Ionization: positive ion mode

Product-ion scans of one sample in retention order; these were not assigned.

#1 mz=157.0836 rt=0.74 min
(106.9941,46)
(125.0015,70)
(126.0222,105)
(128.0319,46)
(128.9657,49)
(142.9878,95)
(155.0197,65)
(157.0829,999)

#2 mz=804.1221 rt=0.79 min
(181.0522,80)
(183.0980,999)
(184.1004,124)
(303.0808,100)
(349.8969,86)
(378.9963,106)
(552.8181,83)
(644.0081,198)
(655.8868,89)
(793.2723,83)

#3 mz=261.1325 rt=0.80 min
(178.0506,48)
(185.9359,58)
(198.0604,45)
(219.0622,48)
(230.0798,53)
(239.9477,53)
(247.0880,58)
(257.0903,48)
(259.0526,50)
(261.1306,999)

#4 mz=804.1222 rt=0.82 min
(181.0818,100)
(183.0999,999)
(517.5931,70)
(587.8508,66)
(596.9677,57)
(622.0110,62)
(638.4739,72)
(644.0059,155)
(667.3886,57)
(696.0181,49)

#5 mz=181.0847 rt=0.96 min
(93.0336,58)
(130.9643,89)
(135.0790,63)
(161.0310,72)
(177.9780,81)
(181.0825,999)

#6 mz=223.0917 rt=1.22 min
(97.0274,99)
(97.9932,84)
(111.9857,77)
(141.9561,77)
(151.1496,99)
(156.9827,77)
(187.0633,84)
(195.1213,99)
(221.0750,114)
(223.0955,999)

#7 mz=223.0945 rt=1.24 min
(134.9457,65)
(141.9594,74)
(145.0501,74)
(159.9725,133)
(173.0117,74)
(176.0587,90)
(187.0567,87)
(206.0190,78)
(216.9676,112)
(223.0954,999)

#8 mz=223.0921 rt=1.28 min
(110.9687,58)
(125.0595,97)
(134.9369,106)
(154.9287,64)
(177.0199,58)
(183.0041,100)
(184.9673,52)
(185.0127,82)
(223.0945,999)

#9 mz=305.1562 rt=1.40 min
(125.1321,68)
(131.9969,71)
(137.0570,71)
(255.9808,104)
(256.1698,71)
(259.0874,68)
(264.8909,65)
(282.9353,139)
(283.1036,74)
(305.1587,999)

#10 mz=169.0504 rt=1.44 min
(84.9595,108)
(110.0290,75)
(119.0159,93)
(126.0289,161)
(141.0526,143)
(144.9536,70)
(147.0278,101)
(151.0942,65)
(155.0388,70)
(169.0509,999)

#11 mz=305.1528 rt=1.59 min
(137.0592,103)
(158.9985,54)
(203.0302,68)
(222.9296,54)
(257.2657,57)
(263.9470,54)
(270.0850,60)
(283.0385,54)
(287.0787,57)
(305.1569,999)

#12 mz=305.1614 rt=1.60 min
(130.9603,484)
(137.0631,999)
(144.0425,378)
(193.0764,348)
(217.1610,288)
(247.0900,394)
(258.8799,333)
(270.0883,288)
(302.8814,333)
(303.1078,303)

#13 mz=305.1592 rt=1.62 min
(132.9856,60)
(137.0576,127)
(168.0975,68)
(188.9616,68)
(202.0742,41)
(229.9887,80)
(233.0824,37)
(246.1044,43)
(284.9814,58)
(305.1582,999)

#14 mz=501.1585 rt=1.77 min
(226.0362,77)
(253.0883,80)
(283.1513,86)
(299.9300,110)
(312.0535,86)
(335.2320,104)
(386.9830,89)
(403.9225,80)
(415.1465,101)
(501.1624,999)

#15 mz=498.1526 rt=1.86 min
(133.0585,749)
(137.0604,455)
(185.0797,999)
(209.0798,441)
(237.0213,411)
(260.0657,382)
(282.1053,529)
(294.2438,441)
(405.1184,397)
(442.1116,617)

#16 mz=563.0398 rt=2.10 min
(271.0363,78)
(276.0704,123)
(293.0141,999)
(294.0256,81)
(295.0155,95)
(312.0283,67)
(353.9559,70)
(356.0278,112)
(441.0290,78)
(461.9050,67)

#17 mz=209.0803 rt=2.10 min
(87.9488,115)
(128.9836,58)
(149.0618,77)
(150.0312,99)
(166.0497,109)
(172.9575,102)
(181.0415,58)
(209.0776,999)

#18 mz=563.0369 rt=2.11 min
(243.9491,64)
(254.1168,60)
(271.0387,68)
(293.0128,999)
(294.0229,182)
(295.0093,114)
(311.0138,87)
(345.0147,70)
(429.6635,64)
(527.1276,101)

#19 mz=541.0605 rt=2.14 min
(156.0116,493)
(158.0062,89)
(237.0270,50)
(269.1408,122)
(271.0299,999)
(272.0266,117)
(286.9334,67)
(363.9884,50)
(397.0066,50)
(426.1269,60)

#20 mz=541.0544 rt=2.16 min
(108.0433,39)
(156.0131,318)
(156.9995,32)
(271.0315,999)
(272.0359,121)
(273.0255,93)
(292.9909,35)
(348.0893,36)

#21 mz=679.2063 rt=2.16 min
(127.0755,92)
(182.9884,86)
(192.9715,86)
(207.1325,92)
(271.0370,101)
(409.1869,999)
(410.1892,312)
(472.5341,89)
(517.9730,110)
(593.4988,95)

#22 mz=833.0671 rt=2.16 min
(293.0146,999)
(294.0152,101)
(295.0041,102)
(311.0254,113)
(380.2001,52)
(505.6528,47)
(563.0442,86)
(564.0407,72)
(607.5339,44)
(702.0556,52)

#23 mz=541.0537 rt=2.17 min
(116.0275,46)
(156.0140,296)
(271.0325,999)
(272.0338,119)
(273.0263,113)
(293.0147,34)
(308.0791,32)
(386.9954,35)
(399.8279,34)
(515.2426,33)

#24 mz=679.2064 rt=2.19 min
(301.1959,71)
(406.6685,76)
(409.1806,999)
(410.1821,335)
(489.4482,87)
(491.0240,73)
(494.4158,79)
(550.9774,71)
(570.5078,71)
(637.0057,101)

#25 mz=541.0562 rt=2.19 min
(116.0275,144)
(156.0104,514)
(177.9684,76)
(271.0317,999)
(271.1137,63)
(272.0299,227)
(273.0284,164)
(283.1628,72)
(359.0154,74)
(445.0471,87)

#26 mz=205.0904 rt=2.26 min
(114.9695,81)
(125.0459,48)
(151.1242,57)
(152.0613,66)
(161.0639,174)
(181.0428,51)
(181.9476,60)
(183.0770,93)
(194.0100,69)
(205.0890,999)

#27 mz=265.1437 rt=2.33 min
(123.0738,112)
(171.9834,126)
(191.0329,116)
(193.0883,170)
(220.0245,139)
(220.1261,105)
(230.0511,116)
(242.1377,109)
(252.0789,153)
(265.1404,999)

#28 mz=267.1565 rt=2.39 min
(88.0482,69)
(186.1390,51)
(194.0913,56)
(198.9756,45)
(207.0965,59)
(215.0112,101)
(267.1586,999)

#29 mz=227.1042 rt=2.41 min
(122.0423,90)
(123.1172,64)
(140.9826,72)
(154.0863,72)
(160.0540,90)
(175.0292,92)
(183.0726,101)
(189.9996,90)
(202.0099,165)
(227.1032,999)

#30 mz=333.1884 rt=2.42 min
(143.0033,82)
(147.0740,91)
(153.0580,82)
(153.0905,71)
(173.0167,76)
(195.0652,91)
(212.9256,74)
(263.0763,76)
(322.0673,88)
(333.1917,999)

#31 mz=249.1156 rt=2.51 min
(129.0689,96)
(131.0916,102)
(163.0338,144)
(163.1351,99)
(173.1010,105)
(174.0716,182)
(189.0847,147)
(207.0567,211)
(213.0894,140)
(249.1146,999)

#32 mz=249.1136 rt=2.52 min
(132.0586,69)
(135.1151,93)
(157.0639,117)
(159.0744,160)
(159.0995,75)
(161.0975,69)
(169.0371,77)
(183.0773,93)
(231.0991,80)
(249.1136,999)

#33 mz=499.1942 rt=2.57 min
(151.0519,108)
(158.0714,111)
(236.9519,105)
(239.0161,90)
(294.2327,93)
(338.0068,90)
(437.5136,102)
(496.6934,126)
(497.2260,135)
(499.1961,999)

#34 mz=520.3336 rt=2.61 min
(89.0585,535)
(133.0883,529)
(177.1097,375)
(220.1053,205)
(265.1658,195)
(314.0919,195)
(454.1920,210)
(503.3014,769)
(504.3076,634)
(520.3261,999)

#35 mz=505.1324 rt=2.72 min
(133.0957,57)
(137.0979,74)
(149.1313,84)
(162.0172,54)
(181.0494,54)
(209.1564,120)
(210.1598,72)
(255.0141,61)
(503.1426,58)
(505.1336,999)

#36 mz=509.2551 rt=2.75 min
(151.0384,100)
(267.1620,470)
(269.9826,121)
(277.9659,104)
(278.8909,107)
(315.1573,107)
(349.0406,114)
(354.0696,111)
(416.1567,138)
(509.2570,999)

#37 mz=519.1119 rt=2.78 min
(133.0851,96)
(177.1078,156)
(223.1530,105)
(255.0741,87)
(278.9392,90)
(371.2355,99)
(447.9930,108)
(517.2086,90)
(517.3226,96)
(519.1133,999)

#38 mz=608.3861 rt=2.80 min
(89.0400,263)
(178.1114,294)
(221.1383,364)
(265.0861,279)
(363.1798,263)
(430.7112,256)
(479.0854,287)
(587.1549,263)
(591.3566,651)
(608.3951,999)

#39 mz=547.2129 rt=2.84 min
(205.0486,76)
(267.0096,81)
(311.0847,96)
(379.0728,110)
(386.6632,72)
(483.5302,84)
(493.2253,81)
(544.2062,179)
(545.6277,74)
(547.2106,999)

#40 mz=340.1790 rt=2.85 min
(113.0896,98)
(122.0330,111)
(133.0853,91)
(181.0545,343)
(199.0693,145)
(223.1459,94)
(233.0736,124)
(237.0390,101)
(325.0889,104)
(340.1805,999)

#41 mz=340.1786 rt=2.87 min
(89.0592,48)
(111.0825,56)
(125.0936,64)
(153.0971,48)
(161.0127,52)
(166.1196,66)
(195.0173,76)
(239.0730,54)
(263.1401,46)
(340.1769,999)

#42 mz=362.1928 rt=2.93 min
(89.0603,80)
(137.0648,66)
(147.0478,58)
(224.0613,58)
(251.0825,49)
(302.1211,76)
(305.1437,72)
(315.0703,66)
(335.1900,58)
(362.1908,999)

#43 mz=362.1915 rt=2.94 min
(79.0526,74)
(173.0789,93)
(180.1388,77)
(215.0293,83)
(217.0900,106)
(217.1608,74)
(289.1867,102)
(293.1235,74)
(359.6844,285)
(362.1890,999)

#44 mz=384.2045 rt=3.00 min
(144.0774,40)
(146.0925,31)
(205.1374,56)
(211.1385,34)
(327.0580,39)
(357.9683,37)
(361.9963,40)
(381.6951,53)
(382.2100,73)
(384.2045,999)

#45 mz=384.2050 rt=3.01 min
(120.0461,27)
(124.9857,27)
(205.1340,37)
(221.1413,24)
(280.1051,24)
(317.0045,28)
(324.1123,32)
(365.0643,43)
(381.6899,52)
(384.2042,999)

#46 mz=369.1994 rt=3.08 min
(102.0690,77)
(133.0892,95)
(234.9832,74)
(267.0200,98)
(272.0319,109)
(324.0962,77)
(325.0188,80)
(327.9211,106)
(367.2143,313)
(369.1992,999)

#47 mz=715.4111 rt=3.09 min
(133.0904,45)
(184.0768,43)
(243.0898,40)
(282.0519,57)
(479.1058,38)
(604.6321,43)
(613.2233,40)
(657.1865,43)
(693.1115,48)
(715.4092,999)

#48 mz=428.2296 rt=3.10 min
(89.0618,80)
(99.0557,58)
(107.0880,69)
(245.1949,67)
(360.0346,56)
(396.4669,54)
(417.0240,63)
(425.7249,74)
(426.2288,87)
(428.2312,999)

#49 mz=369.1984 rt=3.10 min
(88.9439,136)
(127.0745,103)
(163.1144,107)
(249.0159,103)
(285.9407,107)
(298.7933,133)
(307.9870,110)
(328.1606,123)
(367.2137,656)
(369.2002,999)

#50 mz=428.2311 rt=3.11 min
(125.0929,22)
(144.0780,36)
(175.0960,21)
(188.1001,36)
(251.0764,22)
(349.0064,21)
(373.9497,26)
(417.2405,34)
(425.7242,112)
(428.2304,999)

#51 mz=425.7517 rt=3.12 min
(175.0953,857)
(210.1182,975)
(223.1609,809)
(261.1234,832)
(276.9947,857)
(278.0859,999)
(286.0693,928)
(325.9782,809)
(350.6741,975)
(417.7353,857)

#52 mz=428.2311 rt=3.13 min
(133.0895,48)
(166.0909,42)
(192.9953,43)
(266.1107,63)
(267.1264,60)
(284.1396,46)
(309.8058,42)
(405.0196,45)
(425.7068,43)
(428.2315,999)

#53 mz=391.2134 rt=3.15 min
(86.0967,84)
(177.1062,81)
(199.0319,95)
(206.0835,92)
(245.1017,130)
(272.0673,98)
(328.0984,78)
(389.1816,110)
(389.2307,127)
(391.2116,999)

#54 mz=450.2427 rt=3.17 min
(133.0859,111)
(134.0875,39)
(177.1150,44)
(179.1107,39)
(210.1156,36)
(228.0602,43)
(353.1035,36)
(418.8828,48)
(447.7409,79)
(450.2442,999)

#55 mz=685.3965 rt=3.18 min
(174.0741,28)
(249.0833,38)
(283.0749,28)
(284.0949,29)
(399.2022,28)
(551.5947,39)
(556.4638,30)
(592.9877,30)
(625.6885,29)
(685.3982,999)

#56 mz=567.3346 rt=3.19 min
(207.1401,56)
(301.0570,56)
(302.1130,58)
(316.9784,58)
(325.0588,62)
(406.9229,64)
(474.0293,62)
(512.3739,74)
(565.2903,74)
(567.3337,999)

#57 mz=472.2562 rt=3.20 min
(189.0155,55)
(219.0356,55)
(254.9216,53)
(355.1738,57)
(376.0140,62)
(461.2571,77)
(469.2508,230)
(469.7434,87)
(470.2757,73)
(472.2547,999)

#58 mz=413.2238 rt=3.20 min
(105.0707,83)
(155.0721,73)
(184.1100,70)
(191.0861,81)
(201.0761,70)
(255.0334,70)
(313.0505,73)
(330.0381,81)
(410.7290,151)
(413.2251,999)

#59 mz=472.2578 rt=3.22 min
(117.0925,72)
(133.0864,177)
(166.0845,72)
(326.3551,65)
(461.2627,63)
(461.8199,78)
(469.2478,85)
(469.7507,69)
(470.2469,81)
(472.2600,999)

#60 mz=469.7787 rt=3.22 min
(87.0227,418)
(87.0457,418)
(89.0621,999)
(144.0803,395)
(232.1267,383)
(339.0842,418)
(384.0348,534)
(400.0438,383)
(467.2671,906)
(467.6664,360)

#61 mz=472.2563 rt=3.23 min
(89.0834,49)
(133.0846,56)
(205.0059,65)
(231.0101,50)
(235.1185,53)
(286.1853,54)
(461.7673,146)
(469.2397,99)
(469.7541,79)
(472.2584,999)

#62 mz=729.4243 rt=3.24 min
(217.0014,32)
(295.1317,37)
(329.9581,37)
(377.0878,38)
(467.1315,33)
(506.0364,38)
(536.4752,34)
(727.3116,32)
(727.4020,38)
(729.4235,999)

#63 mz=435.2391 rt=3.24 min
(151.0382,127)
(169.1157,83)
(184.9793,107)
(192.1383,98)
(210.1228,133)
(214.9874,104)
(267.9721,95)
(361.0311,83)
(432.7386,154)
(435.2416,999)

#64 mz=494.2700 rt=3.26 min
(177.1110,65)
(254.1386,69)
(292.9943,60)
(335.0995,47)
(377.0864,47)
(455.1311,47)
(473.2106,47)
(483.7852,82)
(491.2571,69)
(494.2679,999)

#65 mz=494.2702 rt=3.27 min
(89.0596,85)
(210.1196,160)
(277.1066,91)
(286.0371,88)
(288.1566,77)
(344.6542,91)
(370.2482,80)
(407.3808,107)
(491.2559,299)
(494.2695,999)

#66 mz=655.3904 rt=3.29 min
(222.0857,59)
(275.8620,64)
(300.9651,49)
(367.0524,52)
(419.1315,57)
(449.1157,64)
(622.0198,57)
(652.3426,52)
(653.3655,75)
(655.3873,999)

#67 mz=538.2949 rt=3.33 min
(133.1012,52)
(144.0782,67)
(222.9555,55)
(230.1047,67)
(254.1489,81)
(276.1657,72)
(468.9518,57)
(535.3264,77)
(535.7886,95)
(538.2972,999)

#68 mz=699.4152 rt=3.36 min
(266.9795,52)
(382.2645,42)
(383.0577,58)
(447.9432,46)
(476.1358,54)
(526.2694,44)
(535.2839,42)
(697.2418,113)
(697.3889,65)
(699.4132,999)

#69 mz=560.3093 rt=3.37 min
(133.0832,48)
(177.1138,68)
(363.1002,46)
(397.9656,40)
(481.0829,49)
(549.8256,58)
(557.3013,61)
(557.8052,154)
(558.3234,95)
(560.3090,999)

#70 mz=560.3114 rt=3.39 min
(183.1084,95)
(188.0937,79)
(221.0732,70)
(325.1069,75)
(345.0520,86)
(371.2281,72)
(405.4106,72)
(442.6526,93)
(557.3178,152)
(560.3104,999)

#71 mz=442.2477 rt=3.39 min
(81.0575,83)
(89.0628,106)
(133.0888,59)
(263.9587,67)
(371.0122,63)
(398.0276,71)
(401.0433,63)
(439.7474,65)
(440.2300,130)
(442.2491,999)

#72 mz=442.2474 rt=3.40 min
(124.0786,95)
(133.0825,98)
(177.1140,157)
(183.1118,98)
(250.0264,126)
(261.1513,98)
(297.9630,121)
(357.1302,95)
(440.2251,95)
(442.2485,999)

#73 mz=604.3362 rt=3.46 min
(265.1039,94)
(282.0043,94)
(292.0348,99)
(439.1771,86)
(479.2165,78)
(513.0438,107)
(601.3299,105)
(601.8293,112)
(602.2322,81)
(604.3361,999)

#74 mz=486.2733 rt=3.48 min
(165.0925,147)
(175.0031,56)
(349.1948,72)
(369.0262,66)
(401.0538,58)
(442.1889,81)
(483.2733,128)
(483.7654,111)
(484.2494,99)
(486.2707,999)

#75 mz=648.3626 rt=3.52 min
(223.0457,85)
(239.9651,83)
(361.1135,85)
(418.0450,88)
(582.5504,128)
(637.3257,85)
(645.3517,80)
(645.9028,80)
(646.3892,200)
(648.3617,999)

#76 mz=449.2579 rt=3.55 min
(133.0870,335)
(166.0867,104)
(184.1223,104)
(214.0526,104)
(221.1437,211)
(305.9721,117)
(309.0697,144)
(446.2418,164)
(447.2218,114)
(449.2559,999)

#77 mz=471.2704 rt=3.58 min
(89.0604,187)
(133.0882,87)
(200.1230,71)
(216.9686,76)
(259.1539,73)
(269.0602,90)
(332.9274,71)
(377.1088,80)
(468.7657,168)
(471.2670,999)

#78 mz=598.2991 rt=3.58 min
(80.0565,129)
(125.0036,142)
(184.0717,999)
(380.0925,116)
(503.5213,107)
(593.2411,123)
(595.3596,501)
(596.3218,129)
(596.3699,469)
(598.3033,737)

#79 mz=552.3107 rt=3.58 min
(133.0851,155)
(181.0524,98)
(195.1190,95)
(204.8908,82)
(349.2021,98)
(430.9996,90)
(437.1283,77)
(452.1124,82)
(550.3376,98)
(552.3135,999)

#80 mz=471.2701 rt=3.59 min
(89.0576,118)
(95.0483,124)
(103.0762,135)
(133.0887,210)
(146.0963,179)
(177.1118,144)
(178.1142,112)
(468.2636,225)
(469.2567,225)
(471.2700,999)

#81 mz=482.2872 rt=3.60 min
(87.0452,806)
(89.0580,693)
(133.0836,709)
(166.0886,806)
(177.1124,902)
(180.1092,854)
(217.1223,886)
(221.1573,951)
(246.1433,935)
(479.7661,999)

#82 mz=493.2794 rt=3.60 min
(89.0620,139)
(247.0834,89)
(281.1196,89)
(387.1071,84)
(402.9823,84)
(490.2720,137)
(490.5809,92)
(491.2216,124)
(491.2711,105)
(493.2776,999)

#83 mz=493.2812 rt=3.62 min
(144.0768,112)
(162.1191,173)
(202.1056,99)
(274.1364,109)
(309.1794,133)
(436.4402,129)
(474.1547,105)
(490.2638,180)
(491.2828,116)
(493.2812,999)

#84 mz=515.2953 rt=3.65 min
(231.0547,148)
(236.1289,180)
(371.2259,194)
(475.0359,143)
(479.1588,162)
(480.1347,199)
(504.2609,153)
(513.2770,222)
(513.6161,240)
(515.2934,999)

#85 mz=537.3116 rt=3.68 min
(221.1432,77)
(283.1602,75)
(303.3015,67)
(446.8737,71)
(463.0782,75)
(483.4943,73)
(534.4600,83)
(535.3458,81)
(535.5895,69)
(537.3074,999)

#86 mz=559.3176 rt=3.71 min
(129.0871,85)
(142.0921,88)
(219.1001,85)
(271.0413,85)
(351.1640,85)
(501.9874,83)
(556.3060,229)
(557.3138,224)
(557.3508,112)
(559.3229,999)

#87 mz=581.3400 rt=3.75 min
(89.0620,137)
(133.0878,222)
(174.1148,100)
(201.0903,100)
(406.0117,100)
(568.8777,161)
(578.3373,216)
(578.8262,122)
(579.3563,183)
(581.3348,999)

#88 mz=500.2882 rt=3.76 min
(87.0480,107)
(133.0933,123)
(162.1131,123)
(177.1162,158)
(309.1935,97)
(366.1763,97)
(399.7310,100)
(455.4388,110)
(497.2691,107)
(500.2882,999)

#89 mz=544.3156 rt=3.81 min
(146.0918,154)
(147.1154,94)
(258.0715,97)
(290.1647,101)
(317.0488,90)
(454.4467,97)
(517.3986,111)
(524.2079,90)
(541.8062,151)
(544.3122,999)

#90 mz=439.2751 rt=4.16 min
(246.9325,87)
(258.9882,97)
(314.0400,120)
(314.9674,110)
(323.1376,167)
(352.1435,87)
(374.9953,104)
(377.0286,110)
(411.0558,127)
(439.2806,999)

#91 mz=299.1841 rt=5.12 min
(101.0667,98)
(114.9513,95)
(165.1651,80)
(191.0782,77)
(217.1950,83)
(232.0240,77)
(241.0418,77)
(281.1794,86)
(281.2122,74)
(299.1862,999)

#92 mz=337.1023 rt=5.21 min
(167.1023,135)
(182.0328,97)
(241.1122,63)
(254.9036,69)
(281.0850,104)
(294.0148,75)
(314.9911,69)
(335.1193,79)
(335.2195,170)
(337.1047,999)

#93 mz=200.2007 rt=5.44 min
(124.1178,126)
(127.0389,66)
(148.0201,56)
(149.9854,63)
(158.9941,73)
(176.0167,66)
(176.9716,76)
(178.9523,93)
(200.2028,999)

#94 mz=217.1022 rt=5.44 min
(120.0708,126)
(157.1009,70)
(176.0069,79)
(177.0027,92)
(197.0143,85)
(217.1052,999)

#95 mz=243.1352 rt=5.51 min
(125.0941,66)
(159.9316,70)
(161.0109,80)
(191.0409,103)
(198.1284,149)
(198.1799,106)
(202.8350,70)
(209.9558,100)
(213.0970,100)
(243.1357,999)

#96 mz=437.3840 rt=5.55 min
(157.0974,242)
(246.9921,93)
(354.1199,109)
(399.2863,102)
(414.2072,99)
(426.0169,90)
(435.1328,105)
(435.3204,189)
(435.3712,267)
(437.3857,999)

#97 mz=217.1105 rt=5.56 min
(98.9753,418)
(117.0023,395)
(151.9332,999)
(151.9805,697)
(173.1181,674)
(175.9645,418)
(192.9415,465)
(192.9983,418)
(194.9083,488)
(210.9695,651)

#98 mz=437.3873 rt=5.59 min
(139.0854,59)
(157.1000,71)
(229.9156,52)
(281.2849,61)
(294.2022,54)
(389.1416,52)
(398.9678,52)
(435.3155,171)
(435.3676,107)
(437.3835,999)

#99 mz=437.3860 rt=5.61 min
(157.0958,106)
(158.0145,94)
(185.0805,135)
(191.1761,97)
(284.0875,91)
(309.2072,106)
(350.3135,88)
(435.3251,182)
(435.3650,238)
(437.3851,999)

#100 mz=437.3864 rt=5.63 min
(137.1322,84)
(157.0982,343)
(163.1491,80)
(371.0717,80)
(373.8644,71)
(403.0638,80)
(405.3317,84)
(412.1072,118)
(435.3163,306)
(437.3884,999)

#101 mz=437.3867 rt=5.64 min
(157.0954,276)
(249.1122,84)
(268.1677,84)
(279.0573,59)
(314.9457,69)
(372.2928,59)
(399.1182,66)
(419.3245,86)
(435.3640,150)
(437.3858,999)

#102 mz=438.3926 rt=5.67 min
(81.0732,220)
(114.0603,220)
(157.0301,207)
(157.0995,537)
(172.9204,200)
(307.9256,227)
(325.3230,303)
(346.9349,241)
(392.0210,255)
(438.3961,999)

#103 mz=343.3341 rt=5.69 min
(88.0775,47)
(178.1319,52)
(282.2823,733)
(283.2872,95)
(323.1943,99)
(326.3084,100)
(340.8549,63)
(341.2022,82)
(341.2621,63)
(343.3330,999)

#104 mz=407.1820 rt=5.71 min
(83.0541,97)
(164.0968,101)
(239.1631,101)
(342.1328,94)
(344.1932,119)
(349.1956,119)
(395.6852,97)
(401.1707,198)
(405.2713,242)
(407.1825,999)

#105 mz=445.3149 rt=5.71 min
(250.0002,127)
(258.9996,145)
(347.1385,121)
(401.1554,227)
(419.1803,544)
(419.2181,183)
(420.1778,134)
(441.0944,121)
(443.6573,110)
(445.3112,999)

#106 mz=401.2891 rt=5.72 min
(115.9609,92)
(143.0138,74)
(173.0703,80)
(282.2779,666)
(283.2836,265)
(302.2724,89)
(313.1903,68)
(359.6781,77)
(399.3167,196)
(401.2881,999)

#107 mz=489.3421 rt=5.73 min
(277.0030,141)
(383.1596,200)
(401.1683,422)
(419.1760,537)
(420.1901,128)
(425.2082,115)
(437.1895,861)
(442.2022,455)
(460.2059,275)
(489.3385,999)

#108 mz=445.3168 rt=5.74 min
(189.1134,65)
(286.0511,65)
(343.9604,85)
(370.0856,65)
(401.1638,118)
(402.1713,124)
(419.1712,229)
(437.1866,301)
(443.2736,81)
(445.3126,999)

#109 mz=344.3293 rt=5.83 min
(85.1012,96)
(107.0132,108)
(176.9427,116)
(184.0755,128)
(255.0574,132)
(282.2787,999)
(283.2814,380)
(284.2789,128)
(326.3035,180)
(328.2917,136)

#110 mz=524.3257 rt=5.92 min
(133.0875,274)
(307.2632,163)
(308.2661,166)
(507.2681,130)
(514.7950,105)
(521.3197,274)
(521.3746,136)
(521.8130,179)
(522.7958,114)
(524.3250,999)

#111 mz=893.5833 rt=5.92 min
(122.0706,48)
(133.0854,48)
(194.0898,57)
(224.9955,45)
(307.2552,51)
(516.1141,44)
(517.3238,42)
(735.3197,53)
(840.0854,53)
(893.5781,999)

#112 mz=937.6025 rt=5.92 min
(229.0905,65)
(256.0527,61)
(297.1824,55)
(308.2718,77)
(344.8300,55)
(564.3548,55)
(683.3372,55)
(868.3052,57)
(933.6619,100)
(937.6074,999)

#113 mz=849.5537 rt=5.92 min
(176.0766,69)
(332.0269,61)
(514.1541,45)
(584.5439,43)
(667.0995,48)
(736.4586,48)
(752.8378,48)
(806.0095,47)
(834.2253,61)
(849.5594,999)

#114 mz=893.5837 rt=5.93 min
(271.1975,44)
(309.1883,36)
(394.1770,46)
(498.0775,41)
(528.2581,43)
(593.2610,51)
(659.8204,63)
(705.1663,50)
(769.0651,43)
(893.5851,999)

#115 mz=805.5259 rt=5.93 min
(85.1018,45)
(135.0784,45)
(220.1863,42)
(321.3746,45)
(554.1368,54)
(568.8351,45)
(598.4085,50)
(796.4680,67)
(801.5675,57)
(805.5322,999)

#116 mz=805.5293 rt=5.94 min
(153.0875,47)
(199.2422,47)
(203.1247,52)
(301.1213,45)
(581.2407,45)
(673.7355,45)
(681.0459,55)
(773.4028,67)
(803.5053,45)
(805.5260,999)

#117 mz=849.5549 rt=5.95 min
(173.0763,89)
(314.1505,92)
(315.0200,92)
(384.1656,86)
(493.0905,125)
(530.5408,92)
(599.1272,106)
(733.2947,95)
(846.5682,89)
(849.5617,999)

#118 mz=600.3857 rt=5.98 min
(133.0830,73)
(171.1026,115)
(199.1003,69)
(302.2662,69)
(347.9698,71)
(447.1832,64)
(563.8740,80)
(597.3765,115)
(598.3945,92)
(600.3774,999)
